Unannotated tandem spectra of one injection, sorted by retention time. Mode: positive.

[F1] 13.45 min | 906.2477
strong (>30%): 430.0897 429.0883 359.0287 356.0698 355.0705 299.0614 239.0952 225.0423 167.0560
medium (5-30%): 431.0891 357.0702 300.0626 240.0944 221.0834

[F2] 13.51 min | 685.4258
strong (>30%): 607.4301 553.3266 552.3364 497.2716 416.2275 411.8999 397.2166 373.0343 346.0195 313.2882 295.1494 166.0942 132.0072 120.1010

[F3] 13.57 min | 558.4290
strong (>30%): 341.2490 340.2436 322.2302 209.1908 132.0657
medium (5-30%): 360.1589 318.0945 303.9373 234.1389 231.9901 179.1826 137.0940 126.0587 114.0555

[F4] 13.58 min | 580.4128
strong (>30%): 580.4146
medium (5-30%): 578.6481 433.1552 387.1106 380.2365 307.0361 283.2775 282.2787 281.2989 258.0588 218.9915 213.1251 152.0614 132.9946

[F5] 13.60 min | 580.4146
strong (>30%): 580.4213
medium (5-30%): 577.3915 562.3914 537.4373 514.1613 380.2366 380.1744 325.2900 296.2683 282.2755 247.1124 223.0955 123.0386 105.0711

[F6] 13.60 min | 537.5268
strong (>30%): 282.2804
medium (5-30%): 519.5436 310.3067 299.3083 283.2810 281.2948 261.1051 247.0079 237.1107 124.0861
weak (<5%): 253.2601 230.0458 207.1754 123.0796

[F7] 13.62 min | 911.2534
strong (>30%): 431.0855 430.0866 429.0858 361.0270 360.0273 359.0301 357.0680 356.0674 355.0700 299.0616 240.0934 239.0949 225.0407 167.0539

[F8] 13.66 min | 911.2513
strong (>30%): 431.0828 430.0889 429.0888 361.0219 360.0279 359.0263 357.0670 356.0673 355.0689 301.0588 300.0626 299.0619 239.0950 167.0567

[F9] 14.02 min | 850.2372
strong (>30%): 371.1019 359.0280 356.0688 355.0692 299.0640
medium (5-30%): 429.0891 373.0895 372.1026 360.0317 357.0669 285.0070 281.0532 225.0427 223.0653

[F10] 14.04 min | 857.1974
strong (>30%): 857.2087 855.2068 357.0627
medium (5-30%): 431.0900 371.0977 361.0310 359.0512 358.0665 356.0731 355.0739 302.0536 299.0653 288.0160 285.0087

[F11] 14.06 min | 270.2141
strong (>30%): 225.1595
medium (5-30%): 226.1491 225.1255 224.1242 207.1495 179.1221 169.1026 168.1019 167.1152 148.0832 140.1040 126.0983 98.0625
weak (<5%): 190.0954

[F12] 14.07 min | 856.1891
strong (>30%): 683.3164 674.0370 431.1011 375.0817 374.0713 361.0310 357.0713 356.0778 355.0853 226.0452 167.0551
medium (5-30%): 485.2557 360.0370 359.0853

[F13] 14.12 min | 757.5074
strong (>30%): 757.5182
medium (5-30%): 755.3097 692.5215 567.0087 452.8763 368.9237 302.9738 295.0402 267.0047 266.8358 242.9257 226.9530 189.0534 172.0295

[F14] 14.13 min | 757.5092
strong (>30%): 742.9326 691.5173 691.0178 493.1700 436.9738 247.9911 233.1708 226.9529 216.9167 186.1221 175.1335 174.1182 117.1124 117.0883

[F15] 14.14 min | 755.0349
strong (>30%): 620.9981 530.1139 493.1227 354.8871 342.8712 325.0681 291.2179 251.0310 247.0921 237.1093 233.1701 216.9177 132.9824 117.0902

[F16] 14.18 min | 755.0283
strong (>30%): 483.0797 422.8923 420.8857 418.2817 412.8577 362.9268 282.9934 226.9527 218.9180 215.1575 207.0090 203.1313 200.9665 120.0066

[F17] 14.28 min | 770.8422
strong (>30%): 226.9510
medium (5-30%): 430.9131 362.9267 294.9391 158.9631
weak (<5%): 498.8986 227.9542

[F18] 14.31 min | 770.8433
strong (>30%): 362.9243 226.9506
medium (5-30%): 430.9155 294.9390 227.9551 158.9646
weak (<5%): 631.5583 627.5328 566.8813 498.8922 301.1747 164.0121

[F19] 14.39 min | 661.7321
strong (>30%): 653.2381 652.7413 643.7342 523.4679 374.2125 171.1105
medium (5-30%): 659.5951 644.2412 637.7321 573.6924 573.2365 536.1752 531.1965 266.1183

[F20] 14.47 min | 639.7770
strong (>30%): 637.7849 631.2860 626.3000 624.7793 610.8282 593.7072 588.3040 517.2352 461.6992 400.1539 374.2055 171.1111 120.0828 113.0690

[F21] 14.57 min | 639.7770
strong (>30%): 639.7827
medium (5-30%): 630.8330 626.2831 617.3200 607.7236 548.2993 536.1230 457.1770 435.1666 426.6752 265.1094 148.0632 120.0845 110.0687

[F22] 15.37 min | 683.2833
strong (>30%): 622.0297
medium (5-30%): 623.0312 611.7767 575.2850 564.7451 559.2619 551.4028 546.3975 510.0114 426.1641 245.1411 235.1115 150.0553 125.1348

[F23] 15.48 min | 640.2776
strong (>30%): 638.3471 622.6141 602.0301 583.2001 501.9327 501.6631 462.0531 452.7272 342.1333 306.0766 299.0539 204.0620 120.0810 110.0701

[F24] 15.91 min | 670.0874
strong (>30%): 622.0239 152.0557
medium (5-30%): 642.0894 623.0323 546.6979 542.2790 171.1141 163.0383 153.0573 152.0182 135.0283 120.0826 101.1159 97.0262

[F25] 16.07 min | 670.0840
strong (>30%): 152.0557
medium (5-30%): 658.2439 623.0317 622.0356 599.1886 593.2750 546.2260 518.9875 507.4128 333.1657 213.0903 191.1155 176.9880 97.0307

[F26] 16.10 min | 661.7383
strong (>30%): 661.7471
medium (5-30%): 652.7407 649.5464 644.7249 644.2304 626.2649 583.2379 577.0436 573.2422 549.5090 540.1763 225.1222 224.0766 152.0575

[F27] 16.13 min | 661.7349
strong (>30%): 661.7421
medium (5-30%): 653.2450 652.7582 652.7245 652.6868 644.7470 644.2399 643.7431 591.9249 465.1220 452.1570 445.1310 379.1057 224.0769

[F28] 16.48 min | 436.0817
strong (>30%): 224.0748 179.0771 178.0724
medium (5-30%): 339.7945 301.0966 283.0465 256.0775 243.1404 238.0880 225.0877 222.1034 152.0569 136.0576 101.1098

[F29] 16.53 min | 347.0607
strong (>30%): 152.0553 136.0611
medium (5-30%): 303.1268 270.0811 247.9798 176.9899 153.0430 137.0575 137.0007 135.0283 119.0072 112.0777 110.0297 105.0322

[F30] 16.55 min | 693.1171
strong (>30%): 622.0364 254.0862 136.0603
medium (5-30%): 669.1718 623.0238 369.9608 348.0674 347.0349 329.0204 314.9669 236.0743 208.0868 178.0706 143.1191

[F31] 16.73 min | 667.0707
strong (>30%): 622.0330 152.0562
medium (5-30%): 624.0234 623.0393 558.0181 540.0075 393.9656 378.4023 135.0310 112.0527
weak (<5%): 622.1450 547.0838 136.0267 116.0929

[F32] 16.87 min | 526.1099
strong (>30%): 314.1073 152.0559
medium (5-30%): 506.1866 491.4557 461.8011 428.0717 326.0697 318.1481 315.1110 296.0987 236.0756 192.0480 153.0338 98.0317

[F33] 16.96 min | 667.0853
strong (>30%): 622.0272 152.0557
medium (5-30%): 649.2654 623.0426 544.9586 540.0215 420.0912 414.1254 413.9753 241.0905 224.0612 176.9965 152.1040 112.0500

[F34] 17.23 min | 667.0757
strong (>30%): 622.0279 152.0557
medium (5-30%): 623.0327 621.7468 581.2800 558.0202 540.0157 521.4844 305.9604 278.8437 178.0753 153.0570 112.0520 110.0381

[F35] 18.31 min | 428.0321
strong (>30%): 152.0556 136.0614
medium (5-30%): 400.6861 328.9754 319.0318 312.0476 296.9550 193.0142 176.9963 176.0558 167.0073 137.0497 135.0742 110.0402

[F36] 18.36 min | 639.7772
strong (>30%): 639.7867
medium (5-30%): 631.7770 631.2747 630.7554 625.7863 593.5435 588.2589 587.2916 560.7385 517.2427 226.1485 156.0842 152.0560 114.0533

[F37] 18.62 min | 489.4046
strong (>30%): 489.4025 445.3532 444.3522
medium (5-30%): 447.3539 446.3405 445.2504 426.3362 381.1041 324.1394 305.0399 264.0903 245.0835 179.0669 147.0662

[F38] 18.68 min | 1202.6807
strong (>30%): 1202.6958 1184.6843 863.4207 552.2715
medium (5-30%): 1186.6649 1185.6929 864.4454 845.4143 734.3756 669.4267 652.4288 651.4388 651.3431 316.1294

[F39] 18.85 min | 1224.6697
strong (>30%): 1224.6844 1206.6639 1205.6750 1204.6417
medium (5-30%): 1222.6881 1203.7177 1203.6647 1202.7114 1186.6489 863.4321 863.4132 848.4260 847.4141 718.3860

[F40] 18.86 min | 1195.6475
strong (>30%): 1193.6548 1191.6450 1190.6395 1174.6450 849.4286 847.4183 718.3815 655.3776 369.1499 345.2328 273.0876 221.1117 213.1092 213.0901

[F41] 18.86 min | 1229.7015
strong (>30%): 1229.6909 1227.6313 1226.6436
medium (5-30%): 1225.6693 1224.6705 1211.7216 1210.6814 864.4231 863.3928 734.3752 677.4482 534.2535 314.1141 156.0721

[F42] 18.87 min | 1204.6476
strong (>30%): 1204.6626 1202.6976 1187.6598 1186.6405 1185.6824 863.4188 847.4254 734.3773 718.3744 669.3889 651.4331 570.3170 536.2768
medium (5-30%): 670.3948

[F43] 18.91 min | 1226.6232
strong (>30%): 1226.6350 1224.6786
medium (5-30%): 1211.6979 1210.6987 1207.6664 1206.7035 1206.6439 1205.6409 864.4331 863.4135 734.3894 651.3431 552.2764 435.1931

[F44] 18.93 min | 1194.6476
strong (>30%): 1191.6351 1190.6429 1174.6478 1173.6630 1156.6482 704.3730 655.3685 653.4464 652.4355 635.3380 582.1064 567.2435 556.2938 425.1940

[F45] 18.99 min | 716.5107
strong (>30%): 577.5137 576.5045 575.4988
medium (5-30%): 578.5264 403.1018 349.1429 325.0704 265.2464 237.2206 149.1263 110.1091 109.0990 107.0468 97.1002

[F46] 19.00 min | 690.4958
strong (>30%): 550.4885 549.4919 312.2879
medium (5-30%): 551.5162 340.2821 313.2907 312.1541 287.1516 268.2639 231.1011 201.1219 137.1323 135.1154 118.0874

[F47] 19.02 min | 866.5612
strong (>30%): 564.5117 563.5029
medium (5-30%): 812.5416 782.5396 565.5154 403.2449 268.0560 220.0330 188.0900 137.0604 135.1152 135.0805
weak (<5%): 304.0886 170.0796

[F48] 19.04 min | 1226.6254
strong (>30%): 1226.6359 1224.6785
medium (5-30%): 1212.6586 1211.7122 1210.7137 1205.6737 864.4255 863.4278 847.4115 734.3863 718.3715 713.4129 695.4091 651.3509

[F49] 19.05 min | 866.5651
strong (>30%): 564.5059 563.5027
medium (5-30%): 782.5307 565.5070 286.0644 220.0332 188.0881
weak (<5%): 663.2283 624.0179 564.2167 325.2692 241.1055 213.0034 111.1179

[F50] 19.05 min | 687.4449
strong (>30%): 549.4880
medium (5-30%): 550.4904 547.4879 355.1376 348.1824 340.2865 330.1662 313.2946 312.2870 239.2348 219.1332 213.0944 185.0990 118.0852

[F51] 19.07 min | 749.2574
strong (>30%): 749.2626
medium (5-30%): 703.2581 660.2704 659.2697 607.5461 606.5431 605.5510 544.4134 357.1823 327.2060 236.1062 220.1016 184.0741 164.9226

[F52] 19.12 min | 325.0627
strong (>30%): 190.0310 172.0413 146.0278
medium (5-30%): 269.1233 193.1427 192.0667 191.0369 180.0485 173.0975 173.0438 144.0481 132.0924 120.0463 113.0319

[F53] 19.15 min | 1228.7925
strong (>30%): 1226.6549 1225.6824 1097.7136 992.6653 897.5950 810.5600 697.4741 680.4713 679.4623 532.3378
medium (5-30%): 1224.6780 993.6774 879.5724 811.5576

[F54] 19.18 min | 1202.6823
strong (>30%): 1202.6887 864.4178 863.4272 734.3788 651.4283 552.2668
medium (5-30%): 1186.6357 1185.6833 1184.6946 865.3635 736.3411 716.3593 651.3442 552.3627

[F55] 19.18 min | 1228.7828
strong (>30%): 1226.6809 1225.6956 1224.6667 993.6767 992.6796 897.5909 879.5823 865.3817 811.5634 810.5621 697.4714 679.4633
medium (5-30%): 1097.7174 598.4111

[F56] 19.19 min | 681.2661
strong (>30%): 681.2678
medium (5-30%): 635.2732 622.0272 592.2873 591.2800 495.2775 466.2158 381.2322 369.2214 335.2138 323.1428 221.1178 175.1020 118.0880

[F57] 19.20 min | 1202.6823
strong (>30%): 1202.6963 1184.6797 864.4233 863.4149 734.3646 651.4302 552.2671
medium (5-30%): 1186.7037 1185.6768 716.3715 651.3395 552.3632 534.2563 340.2829

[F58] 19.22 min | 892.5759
strong (>30%): 590.5221 589.5180
medium (5-30%): 837.3297 591.5165 475.2624 325.0703 268.0592 220.0372 188.0897
weak (<5%): 808.5554 592.5419 326.0519 250.0513 135.1177

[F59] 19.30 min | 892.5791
strong (>30%): 590.5203 589.5209
medium (5-30%): 809.5420 593.5327 592.5288 591.5269 591.4858 326.0608 304.0766 265.2528 265.1089 206.1047 188.0942 131.0331

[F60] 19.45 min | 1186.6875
strong (>30%): 1186.7030 1169.6941 1168.6869 848.4279 847.4252 718.3784 651.4336 552.3644 536.2720
medium (5-30%): 719.3794 700.3663 652.4328 635.3438 340.2840

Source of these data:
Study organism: Colostethus panamansis
Mass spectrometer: maXis
Run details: medium: R2A broth; extract: ethyl acetate; setting: ventral skin
Dataset: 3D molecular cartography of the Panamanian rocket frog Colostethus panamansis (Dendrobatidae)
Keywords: Colostethus panamansis, 3D molecular cartography, skin-associated bacteria
Accession: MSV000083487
